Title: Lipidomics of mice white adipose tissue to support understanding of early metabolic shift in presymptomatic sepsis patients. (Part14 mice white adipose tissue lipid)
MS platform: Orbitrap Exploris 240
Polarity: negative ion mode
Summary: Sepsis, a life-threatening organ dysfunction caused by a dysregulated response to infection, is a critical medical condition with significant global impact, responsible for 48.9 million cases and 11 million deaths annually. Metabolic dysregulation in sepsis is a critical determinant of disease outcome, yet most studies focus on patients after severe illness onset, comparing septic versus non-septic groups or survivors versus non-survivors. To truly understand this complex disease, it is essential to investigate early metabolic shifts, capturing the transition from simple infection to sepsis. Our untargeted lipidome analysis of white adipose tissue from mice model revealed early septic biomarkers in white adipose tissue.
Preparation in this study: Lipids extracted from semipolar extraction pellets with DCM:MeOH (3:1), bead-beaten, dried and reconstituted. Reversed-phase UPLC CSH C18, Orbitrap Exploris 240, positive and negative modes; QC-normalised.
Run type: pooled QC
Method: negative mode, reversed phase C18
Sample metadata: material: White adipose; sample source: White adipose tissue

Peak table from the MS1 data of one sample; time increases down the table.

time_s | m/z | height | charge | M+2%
54 | 497.954 | 7.4e5 | 1 | 46
54 | 678.081 | 6.5e5 | 1 | -
54 | 716.052 | 6.1e5 | 1 | 65
54 | 606.056 | 5.8e5 | 1 | 29
54 | 473.055 | 4.7e5 | 1 | 41
54 | 525.989 | 4.1e5 | 1 | -
54 | 472.054 | 3.4e5 | - | -
54 | 470.978 | 7.7e5 | 1 | 17
54 | 740.042 | 6.4e5 | 1 | -
54 | 474.991 | 3.4e5 | 1 | -
55 | 209.013 | 1.5e6 | - | -
55 | 666.060 | 1.1e6 | 1 | 29
56 | 415.032 | 2.0e6 | 1 | 13
56 | 433.956 | 1.5e6 | 1 | 45
56 | 443.985 | 8.1e5 | 1 | -
56 | 423.927 | 6.0e5 | 1 | 64
57 | 491.998 | 4.8e5 | - | -
57 | 210.950 | 4.7e5 | - | -
58 | 473.073 | 4.8e5 | 1 | -
58 | 225.025 | 6.2e5 | - | -
58 | 256.955 | 3.7e5 | - | -
59 | 206.973 | 1.7e6 | 1 | -
59 | 325.184 | 8.5e5 | 1 | -
59 | 537.931 | 8.4e5 | 1 | 54
59 | 224.027 | 8.4e5 | 1 | -
59 | 565.012 | 6.9e5 | - | -
59 | 547.960 | 6.4e5 | 1 | 27
59 | 535.019 | 4.3e5 | - | -
60 | 551.983 | 2.6e6 | 1 | 59
60 | 562.012 | 2.0e6 | 1 | 29
60 | 533.058 | 2.0e6 | 1 | 31
60 | 519.006 | 7.3e5 | 1 | 27
60 | 507.939 | 3.2e6 | 1 | 53
60 | 740.042 | 2.3e6 | 1 | 44
60 | 517.967 | 1.7e6 | 1 | 19
60 | 497.910 | 1.7e6 | 1 | 75
60 | 612.330 | 7.3e5 | 1 | -
60 | 501.904 | 4.0e5 | - | -
60 | 776.019 | 3.5e5 | 1 | 76
61 | 438.943 | 1.8e6 | - | -
61 | 716.052 | 1.6e6 | 1 | 79
61 | 651.122 | 9.1e5 | 1 | 47
61 | 349.055 | 5.5e5 | - | -
61 | 678.079 | 5.0e5 | 1 | -
61 | 401.052 | 4.8e5 | - | -
61 | 460.950 | 4.3e5 | - | -
61 | 497.034 | 3.9e5 | - | -
61 | 442.938 | 3.4e5 | - | -
62 | 756.073 | 3.6e6 | 1 | 54
62 | 816.039 | 1.2e6 | 1 | 55
62 | 792.050 | 8.1e5 | - | -
62 | 794.048 | 7.9e5 | - | -
63 | 533.997 | 2.2e6 | 1 | 20
63 | 524.278 | 1.4e6 | - | -
63 | 431.032 | 1.3e6 | 1 | 31
63 | 892.039 | 8.5e5 | 1 | 70
63 | 477.050 | 6.7e5 | - | -
63 | 551.914 | 4.0e5 | - | -
63 | 666.024 | 3.8e5 | - | -
63 | 527.965 | 3.7e5 | - | -
63 | 579.065 | 3.7e5 | - | -
63 | 549.917 | 3.7e5 | - | -
64 | 599.060 | 3.4e6 | - | -
64 | 521.082 | 2.9e6 | 1 | -
64 | 671.099 | 2.9e6 | - | -
64 | 345.032 | 2.3e6 | 1 | -
64 | 600.060 | 2.2e6 | 1 | -
64 | 673.097 | 1.3e6 | - | -
64 | 588.331 | 1.3e6 | 1 | -
64 | 375.024 | 1.1e6 | 1 | -
64 | 439.075 | 1.1e6 | - | -
64 | 452.071 | 1.0e6 | - | -
64 | 495.048 | 9.5e5 | - | -
64 | 906.088 | 8.8e5 | 1 | 85
64 | 849.124 | 7.8e5 | - | -
64 | 203.074 | 5.9e5 | - | -
64 | 447.063 | 5.8e5 | 1 | -
64 | 754.092 | 5.7e5 | - | -
64 | 445.084 | 4.9e5 | - | -
64 | 295.228 | 4.6e5 | - | -
64 | 201.071 | 4.4e5 | - | -
64 | 536.947 | 4.3e5 | - | -
64 | 393.070 | 2.1e6 | - | -
64 | 203.087 | 2.0e6 | - | -
64 | 317.037 | 1.7e6 | - | -
64 | 573.033 | 5.6e5 | - | -
64 | 282.995 | 3.4e5 | - | -
65 | 564.330 | 1.7e6 | 1 | -
65 | 801.138 | 1.6e6 | 1 | -
65 | 866.068 | 1.3e6 | 1 | -
65 | 517.935 | 1.1e6 | 1 | 17
65 | 357.013 | 5.6e5 | - | -
65 | 487.021 | 4.2e5 | - | -
65 | 538.315 | 3.9e5 | - | -
65 | 783.188 | 3.5e5 | - | -
66 | 845.165 | 1.6e6 | 1 | 52
66 | 582.002 | 8.7e5 | 1 | -
66 | 470.020 | 6.1e5 | - | -
66 | 826.117 | 5.5e5 | - | -
66 | 553.049 | 5.3e5 | - | -
66 | 500.278 | 1.2e6 | - | -
66 | 221.155 | 6.8e5 | - | -
66 | 339.200 | 6.2e5 | - | -
66 | 387.097 | 4.1e5 | - | -
66 | 523.061 | 3.4e5 | - | -
67 | 864.090 | 1.4e6 | 1 | -
67 | 489.014 | 1.4e6 | - | -
67 | 860.066 | 1.1e6 | 1 | 48
67 | 814.061 | 1.0e6 | 1 | 59
67 | 571.973 | 8.3e5 | 1 | 72
67 | 530.024 | 7.0e5 | 1 | -
67 | 547.073 | 5.8e5 | 1 | -
67 | 827.118 | 5.3e5 | - | -
67 | 497.910 | 4.0e5 | - | -
67 | 509.937 | 3.5e5 | - | -
67 | 477.068 | 3.4e5 | - | -
67 | 499.907 | 3.4e5 | 1 | -
67 | 535.019 | 2.0e6 | 1 | 16
67 | 519.995 | 1.0e6 | 1 | -
67 | 850.037 | 6.7e5 | 1 | 88
67 | 600.007 | 4.3e5 | 1 | -
67 | 393.104 | 3.6e5 | - | -
67 | 475.071 | 3.4e5 | - | -
68 | 515.958 | 1.3e6 | 1 | -
68 | 904.110 | 5.2e5 | 1 | -
68 | 534.968 | 4.9e5 | 1 | -
68 | 476.278 | 4.9e5 | 1 | -
68 | 544.997 | 4.7e5 | 1 | -
69 | 551.983 | 2.6e6 | 1 | 64
69 | 533.059 | 2.4e6 | - | -
69 | 562.012 | 1.9e6 | 1 | 26
69 | 535.056 | 6.1e5 | 1 | 10
69 | 528.273 | 4.6e5 | - | -
70 | 609.038 | 2.6e6 | 1 | 27
70 | 617.934 | 7.7e5 | 1 | 86
70 | 627.963 | 6.1e5 | 1 | 62
70 | 934.084 | 3.6e5 | 1 | 69
70 | 924.056 | 3.4e5 | 1 | 88
71 | 534.059 | 9.4e5 | - | -
71 | 551.051 | 7.7e5 | 1 | -
71 | 599.060 | 4.9e5 | 1 | 34
72 | 581.958 | 1.3e6 | 1 | -
72 | 591.986 | 7.0e5 | - | -
73 | 297.047 | 3.0e6 | - | -
73 | 299.043 | 3.8e5 | 1 | -
73 | 298.047 | 5.4e5 | - | -
74 | 626.002 | 2.1e6 | 1 | 58
74 | 636.031 | 1.7e6 | 1 | 32
74 | 607.077 | 1.5e6 | 1 | 33
74 | 611.949 | 3.6e5 | 1 | 55
75 | 210.950 | 6.1e5 | - | -
76 | 489.051 | 2.9e6 | 1 | 21
76 | 507.975 | 2.7e6 | 1 | 56
76 | 518.004 | 1.2e6 | 1 | -
76 | 497.946 | 1.1e6 | 1 | 84
76 | 283.031 | 7.6e5 | - | -
77 | 563.033 | 1.7e6 | - | -
77 | 571.929 | 8.1e5 | 1 | 94
77 | 583.955 | 6.5e5 | 1 | 23
77 | 565.032 | 5.0e5 | - | -
77 | 219.845 | 4.8e5 | - | -
77 | 221.842 | 3.4e5 | - | -
78 | 256.955 | 4.8e5 | - | -
78 | 547.093 | 3.6e5 | 1 | 26
79 | 206.973 | 2.3e6 | 1 | -
79 | 473.283 | 4.2e5 | - | -
79 | 566.015 | 3.4e5 | 1 | 46
81 | 566.346 | 1.8e6 | - | -
81 | 591.955 | 1.2e6 | 1 | 19
81 | 549.988 | 5.2e5 | 1 | -
81 | 507.062 | 4.9e5 | - | -
81 | 464.096 | 3.1e6 | - | -
81 | 927.197 | 2.8e6 | 1 | 69
81 | 904.111 | 2.7e6 | 1 | 67
81 | 465.092 | 2.0e6 | 1 | 8
81 | 526.090 | 1.3e6 | 1 | 25
81 | 551.069 | 8.1e5 | 1 | 28
81 | 978.114 | 6.6e5 | - | -
81 | 953.154 | 6.6e5 | - | -
81 | 952.156 | 6.4e5 | - | -
81 | 1016.084 | 4.4e5 | 1 | 94
81 | 951.157 | 4.3e5 | - | -
81 | 1054.128 | 4.1e5 | 1 | 84
81 | 818.180 | 3.9e5 | - | -
81 | 489.091 | 3.9e5 | - | -
81 | 819.180 | 3.7e5 | 1 | -
81 | 560.017 | 3.7e5 | - | -
81 | 417.135 | 3.4e5 | - | -
82 | 315.058 | 3.5e5 | - | -
83 | 523.988 | 3.3e6 | 1 | 19
83 | 511.962 | 2.7e6 | 1 | 80
83 | 522.991 | 2.3e6 | - | -
83 | 966.077 | 9.3e5 | 1 | -
83 | 828.113 | 9.0e5 | - | -
83 | 830.113 | 5.9e5 | - | -
83 | 423.074 | 4.8e5 | - | -
83 | 571.929 | 2.7e6 | 1 | 100
83 | 575.923 | 8.3e5 | - | -
83 | 890.078 | 7.9e5 | - | -
83 | 483.040 | 4.5e5 | - | -
83 | 579.962 | 3.6e5 | - | -
84 | 298.047 | 2.4e6 | - | -
84 | 962.097 | 1.9e6 | 1 | -
84 | 299.043 | 1.7e6 | - | -
84 | 903.132 | 1.2e6 | - | -
84 | 227.004 | 9.9e5 | - | -
85 | 608.040 | 2.4e6 | 1 | -
85 | 226.007 | 1.6e6 | 1 | -
85 | 621.092 | 6.0e5 | - | -
85 | 431.032 | 5.2e5 | - | -
85 | 1021.156 | 4.0e5 | - | -
85 | 1015.124 | 2.4e6 | - | -
85 | 995.201 | 2.4e6 | - | -
85 | 452.278 | 8.7e5 | - | -
85 | 478.294 | 6.7e5 | - | -
85 | 645.072 | 5.6e5 | - | -
85 | 998.195 | 5.5e5 | - | -
85 | 628.068 | 4.8e5 | 1 | -
85 | 551.087 | 4.3e5 | - | -
85 | 285.065 | 3.8e5 | - | -
85 | 486.116 | 3.7e5 | - | -
86 | 573.390 | 3.5e6 | 1 | -
86 | 507.121 | 3.2e6 | 1 | 21
86 | 597.986 | 3.1e6 | 1 | 72
86 | 491.090 | 2.0e6 | - | -
86 | 377.038 | 1.6e6 | - | -
86 | 203.087 | 1.6e6 | - | -
86 | 497.092 | 1.4e6 | - | -
86 | 487.112 | 1.1e6 | 1 | 27
86 | 492.091 | 1.1e6 | 1 | -
86 | 499.091 | 8.5e5 | - | -
86 | 561.040 | 8.0e5 | 1 | -
86 | 533.118 | 7.7e5 | - | -
86 | 498.093 | 7.6e5 | - | -
86 | 974.154 | 6.9e5 | - | -
86 | 203.074 | 5.5e5 | - | -
86 | 441.032 | 4.5e5 | - | -
87 | 445.084 | 3.5e6 | 1 | 23
87 | 982.112 | 2.8e6 | 1 | 35
87 | 419.050 | 2.5e6 | 1 | 19
87 | 645.992 | 1.0e6 | - | -
87 | 591.953 | 9.6e5 | - | -
87 | 301.006 | 8.4e5 | - | -
87 | 523.062 | 7.9e5 | 1 | -
87 | 627.067 | 7.2e5 | - | -
87 | 931.224 | 4.2e5 | - | -
87 | 648.989 | 4.1e5 | - | -
87 | 227.494 | 3.5e5 | - | -
87 | 545.039 | 3.4e5 | - | -
87 | 993.202 | 2.9e6 | 1 | -
87 | 1016.122 | 1.8e6 | 1 | 34
87 | 656.021 | 1.0e6 | 1 | 29
87 | 590.042 | 8.4e5 | 1 | 33
87 | 975.155 | 7.1e5 | - | -
87 | 567.350 | 5.9e5 | - | -
87 | 1439.275 | 5.5e5 | 1 | -
87 | 544.038 | 4.1e5 | - | -
87 | 619.016 | 3.8e5 | - | -
87 | 674.026 | 3.7e5 | - | -
87 | 1442.272 | 3.7e5 | - | -
88 | 1014.125 | 3.6e6 | - | -
88 | 1012.127 | 3.1e6 | 1 | -
88 | 493.069 | 2.2e6 | 1 | 21
88 | 996.201 | 1.3e6 | 1 | -
88 | 604.043 | 6.7e5 | - | -
88 | 583.985 | 4.6e5 | 1 | -
88 | 407.156 | 3.6e5 | - | -
88 | 621.957 | 5.4e5 | 1 | 103
88 | 646.992 | 4.6e5 | - | -
89 | 589.978 | 1.8e6 | 1 | -
89 | 608.988 | 4.4e5 | - | -
89 | 549.091 | 4.0e5 | - | -
89 | 593.097 | 3.4e5 | - | -
90 | 387.097 | 1.4e6 | 1 | -
90 | 594.014 | 8.0e5 | 1 | -
90 | 647.990 | 6.7e5 | - | -
90 | 485.338 | 5.5e5 | 1 | -
90 | 903.132 | 4.4e5 | 1 | 37
90 | 902.131 | 3.9e5 | - | -
90 | 610.986 | 3.6e5 | - | -
90 | 678.978 | 1.2e6 | 1 | -
90 | 357.013 | 4.7e5 | - | -
91 | 299.026 | 1.1e6 | 1 | 16
92 | 433.102 | 2.0e6 | 1 | 20
92 | 637.053 | 1.7e6 | 1 | 27
92 | 581.957 | 1.4e6 | 1 | 60
92 | 655.977 | 9.5e5 | 1 | 64
92 | 591.987 | 9.3e5 | 1 | 32
92 | 645.948 | 5.8e5 | 1 | 90
92 | 666.004 | 5.4e5 | 1 | -
92 | 563.033 | 2.1e6 | 1 | 27
92 | 549.070 | 7.1e5 | 1 | -
92 | 571.929 | 6.2e5 | 1 | 98
93 | 609.059 | 2.1e6 | 1 | 35
93 | 627.981 | 1.9e6 | 1 | 68
93 | 638.010 | 1.2e6 | 1 | 39
94 | 575.070 | 1.2e6 | 1 | -
94 | 1040.073 | 4.4e5 | 1 | 64
94 | 371.066 | 3.3e6 | 1 | 15
94 | 653.086 | 2.1e6 | 1 | -
94 | 585.099 | 1.3e6 | 1 | 32
94 | 1132.104 | 9.1e5 | 1 | 107
94 | 617.934 | 6.1e5 | 1 | 83
94 | 602.088 | 5.8e5 | 1 | 33
94 | 599.057 | 4.6e5 | 1 | 53
94 | 495.048 | 4.0e5 | 1 | 31
94 | 1009.104 | 3.5e5 | 1 | 49
94 | 567.088 | 3.4e5 | 1 | -
94 | 998.074 | 3.4e5 | 1 | 98
95 | 673.987 | 3.7e6 | 1 | 62
95 | 663.958 | 2.5e6 | 1 | 98
95 | 684.015 | 2.1e6 | 1 | 34
95 | 609.036 | 1.3e6 | 1 | 21
95 | 1054.127 | 1.2e6 | 1 | 79
95 | 667.953 | 9.5e5 | 1 | 19
98 | 436.283 | 6.0e5 | 1 | -
98 | 637.029 | 3.5e5 | - | -
100 | 700.021 | 2.1e6 | 1 | 66
100 | 681.096 | 1.5e6 | 1 | 40
100 | 710.049 | 1.3e6 | 1 | 40
100 | 735.997 | 3.7e5 | 1 | 88
100 | 655.976 | 1.5e6 | 1 | 66
100 | 666.005 | 1.2e6 | 1 | 32
100 | 478.134 | 1.1e6 | 1 | 60
100 | 488.163 | 5.1e5 | 1 | 26
101 | 521.082 | 2.5e6 | 1 | 31
101 | 498.192 | 3.5e5 | 1 | -
102 | 691.953 | 2.3e6 | 1 | 96
102 | 701.982 | 2.0e6 | 1 | 74
102 | 695.948 | 7.8e5 | 1 | 24
102 | 712.010 | 6.6e5 | 1 | 46
102 | 683.922 | 4.6e5 | 1 | 64
102 | 681.924 | 3.9e5 | 1 | -
102 | 716.034 | 3.7e5 | 1 | 92
103 | 431.123 | 2.4e6 | 1 | 19
103 | 566.017 | 1.0e6 | 1 | 50
103 | 555.988 | 8.5e5 | 1 | 80
103 | 477.129 | 7.6e5 | - | -
104 | 637.054 | 2.1e6 | 1 | 37
104 | 547.092 | 1.5e6 | 1 | 25
104 | 645.948 | 9.0e5 | 1 | 94
104 | 467.100 | 3.5e5 | 1 | 38
104 | 576.046 | 3.4e5 | 1 | 18
104 | 533.040 | 1.4e6 | 1 | 21
104 | 551.965 | 7.5e5 | 1 | 47
104 | 541.936 | 4.6e5 | 1 | 72
104 | 561.994 | 4.1e5 | 1 | 25
104 | 649.943 | 3.6e5 | 1 | 18
104 | 221.842 | 3.4e5 | - | -
105 | 727.100 | 4.0e5 | 1 | 39
105 | 514.111 | 4.5e5 | 1 | 78
107 | 579.084 | 1.8e6 | 1 | 12
107 | 373.063 | 4.5e5 | - | -
107 | 587.978 | 2.1e6 | 1 | -
107 | 594.014 | 4.0e5 | - | -
108 | 256.955 | 5.5e5 | - | -
109 | 491.998 | 2.9e6 | 1 | 49
109 | 502.027 | 2.6e6 | 1 | 20
109 | 481.969 | 1.5e6 | 1 | 79
109 | 445.079 | 8.2e5 | 1 | -
109 | 516.079 | 5.9e5 | 1 | 20
109 | 552.009 | 3.8e5 | 1 | 25
109 | 673.984 | 9.7e5 | 1 | 68
109 | 563.069 | 5.0e5 | 1 | 32
109 | 440.027 | 4.8e5 | 1 | 13
109 | 541.980 | 4.5e5 | 1 | 52
109 | 581.994 | 4.5e5 | 1 | 70
109 | 506.050 | 3.9e5 | 1 | 52
110 | 655.060 | 1.4e6 | 1 | 35
110 | 661.979 | 1.1e6 | 1 | 72
110 | 624.005 | 3.4e5 | 1 | -
111 | 672.009 | 5.9e5 | 1 | -
111 | 1132.120 | 4.2e5 | 1 | 54
111 | 682.038 | 4.0e5 | 1 | -
111 | 651.107 | 2.1e6 | 1 | 17
111 | 371.066 | 2.0e6 | 1 | -
111 | 573.090 | 1.3e6 | 1 | 58
111 | 710.049 | 8.8e5 | 1 | 34
111 | 600.109 | 5.7e5 | 1 | 32
111 | 663.958 | 5.2e5 | 1 | 107
111 | 203.087 | 3.7e5 | - | -
112 | 449.043 | 1.8e6 | 1 | 24
112 | 653.081 | 1.2e6 | 1 | -
112 | 521.082 | 1.2e6 | 1 | 28
112 | 567.088 | 1.0e6 | 1 | 42
112 | 519.103 | 7.7e5 | 1 | 23
112 | 493.069 | 7.3e5 | 1 | 29
112 | 597.079 | 4.7e5 | - | -
112 | 684.013 | 4.2e5 | 1 | 52
112 | 507.030 | 3.6e5 | 1 | -
113 | 300.026 | 1.7e6 | - | -
113 | 301.023 | 9.4e5 | 1 | -
113 | 438.059 | 8.8e5 | 1 | 95
113 | 595.101 | 4.3e5 | - | -
113 | 725.126 | 3.8e5 | 1 | -
114 | 666.005 | 1.8e6 | 1 | 36
114 | 523.061 | 1.2e6 | 1 | 31
114 | 727.101 | 5.5e5 | 1 | 49
115 | 712.026 | 4.6e5 | 1 | 44
115 | 683.074 | 4.1e5 | 1 | 44
